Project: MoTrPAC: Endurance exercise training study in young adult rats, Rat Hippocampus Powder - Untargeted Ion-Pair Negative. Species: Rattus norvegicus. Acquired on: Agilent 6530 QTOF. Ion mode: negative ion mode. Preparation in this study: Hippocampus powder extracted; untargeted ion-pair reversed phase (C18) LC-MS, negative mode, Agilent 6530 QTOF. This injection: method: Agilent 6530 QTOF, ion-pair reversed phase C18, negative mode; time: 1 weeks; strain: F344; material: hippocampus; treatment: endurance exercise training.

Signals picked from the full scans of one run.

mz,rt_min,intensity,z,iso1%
589.518,17.03,5.3e4,1,43
365.268,17.03,4.9e4,1,23
368.242,17.03,4.9e4,1,22
951.897,17.03,2.4e4,1,78
450.245,17.03,1.5e4,1,24
447.271,17.03,1.2e4,1,30
674.496,17.03,8.5e3,1,43
453.220,17.05,5.6e3,-,-
916.473,17.10,1.8e4,2,105
309.280,17.13,8.5e3,1,28
1063.027,17.18,8.7e4,2,107
1084.032,17.18,2.8e4,2,109
1095.022,17.18,1.0e4,2,116
1074.018,17.20,3.5e4,2,109
1116.509,17.20,1.5e4,2,105
1158.998,17.20,6.7e3,2,108
982.991,17.33,1.7e5,1,20
980.017,17.33,1.7e5,1,23
955.972,17.33,8.7e3,-,-
793.538,17.40,8.9e3,-,-
